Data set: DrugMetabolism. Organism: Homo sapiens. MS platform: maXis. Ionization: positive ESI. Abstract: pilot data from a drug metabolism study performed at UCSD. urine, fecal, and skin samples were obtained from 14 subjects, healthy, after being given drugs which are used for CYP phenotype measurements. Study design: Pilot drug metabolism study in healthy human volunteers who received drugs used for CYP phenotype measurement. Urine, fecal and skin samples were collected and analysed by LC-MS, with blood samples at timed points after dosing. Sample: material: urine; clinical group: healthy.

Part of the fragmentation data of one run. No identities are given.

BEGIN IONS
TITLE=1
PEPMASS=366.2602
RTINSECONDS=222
81.007 26
85.020 29
91.045 22
99.982 27
136.083 28
145.098 23
147.080 29
159.114 22
171.134 24
231.141 24
243.122 36
253.055 26
262.934 32
273.185 21
275.077 22
278.093 22
283.076 22
298.924 21
301.084 22
305.201 31
319.134 29
324.149 24
325.147 41
330.131 26
345.160 33
350.186 21
364.172 22
366.265 100
END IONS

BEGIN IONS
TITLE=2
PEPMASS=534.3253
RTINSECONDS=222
137.000 8
197.188 12
198.174 8
207.171 9
215.198 6
277.240 8
291.143 10
299.229 7
341.284 7
351.087 6
358.301 16
359.303 11
363.060 6
363.265 6
369.198 6
373.231 9
387.044 9
419.489 9
430.154 11
441.530 6
450.988 8
472.672 10
473.142 9
485.187 8
494.181 9
531.243 9
531.293 18
534.327 100
END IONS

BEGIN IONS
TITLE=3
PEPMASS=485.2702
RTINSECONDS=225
134.971 6
161.982 4
162.084 5
162.109 100
163.114 5
164.116 9
193.036 9
205.045 6
212.922 6
220.166 8
232.983 4
236.011 5
264.094 5
275.238 4
307.213 11
342.142 7
342.244 7
343.169 4
382.046 7
392.129 9
411.005 7
426.196 24
436.046 6
466.265 4
466.299 4
479.250 5
483.155 4
485.265 51
END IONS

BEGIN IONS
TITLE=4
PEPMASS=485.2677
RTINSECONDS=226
123.110 5
141.015 6
160.983 6
162.109 100
163.128 7
221.150 6
235.015 5
247.212 6
263.957 10
273.251 6
282.993 5
307.225 12
308.223 6
309.193 6
309.274 7
311.225 6
313.165 6
324.055 7
365.151 6
371.052 7
386.915 8
425.020 10
426.197 9
430.268 6
452.058 6
482.309 6
483.268 10
485.273 12
END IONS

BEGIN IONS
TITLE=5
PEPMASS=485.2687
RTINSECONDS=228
162.109 100
163.111 11
324.163 4
385.129 6
426.194 20
427.208 7
485.268 38
END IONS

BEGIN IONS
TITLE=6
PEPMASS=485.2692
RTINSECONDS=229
162.109 100
426.194 23
485.267 35
END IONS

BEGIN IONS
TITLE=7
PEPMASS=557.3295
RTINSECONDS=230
166.035 8
177.023 6
180.041 8
247.933 5
296.188 5
296.919 6
320.132 6
336.240 10
339.214 8
348.017 6
355.216 6
380.243 6
401.693 7
434.824 9
458.881 8
480.268 6
494.206 6
498.909 6
513.048 7
513.220 8
533.003 7
534.962 7
536.101 6
542.376 6
550.560 12
555.168 7
555.298 6
557.331 100
END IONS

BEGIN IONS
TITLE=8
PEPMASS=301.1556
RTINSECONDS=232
123.115 5
127.033 6
144.076 7
146.066 8
149.094 7
187.084 34
188.088 6
202.999 7
209.109 5
253.186 7
262.154 5
262.895 5
275.960 6
283.163 5
283.240 5
284.225 7
284.302 6
299.265 7
301.156 100
END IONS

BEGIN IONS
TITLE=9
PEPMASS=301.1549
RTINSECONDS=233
113.074 3
161.019 4
164.927 3
187.081 21
188.085 4
213.079 7
228.948 5
231.136 4
241.107 3
242.241 8
265.175 3
284.170 3
299.192 6
301.154 100
END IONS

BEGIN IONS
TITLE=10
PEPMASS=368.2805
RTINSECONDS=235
86.026 6
107.072 3
111.111 4
163.141 4
175.149 4
175.891 4
185.123 5
189.162 4
191.005 3
223.167 6
236.920 5
262.993 5
269.012 6
279.860 6
280.181 5
282.891 6
308.172 5
326.931 6
335.264 5
337.066 6
344.870 5
348.735 5
352.059 5
358.236 5
366.141 16
368.280 100
END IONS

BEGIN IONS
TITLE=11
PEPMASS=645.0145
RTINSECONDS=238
128.065 74
284.894 60
337.098 49
343.182 63
382.859 63
405.060 100
420.937 54
457.020 54
463.191 69
466.075 57
481.275 74
497.145 54
499.922 77
504.844 49
522.953 71
531.028 80
533.000 60
544.185 66
548.801 69
555.020 60
557.788 69
561.139 71
562.990 63
605.048 49
611.072 97
625.078 57
642.235 94
645.009 83
END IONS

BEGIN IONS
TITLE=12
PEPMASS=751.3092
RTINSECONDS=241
107.081 9
310.900 10
314.154 9
324.880 6
437.196 100
438.199 26
438.236 9
438.924 6
489.130 10
510.154 7
526.767 5
560.749 7
569.047 6
589.016 5
615.068 5
623.595 12
624.886 9
629.000 6
633.777 8
641.047 6
645.267 7
656.151 8
657.302 8
688.988 5
710.027 10
715.075 6
END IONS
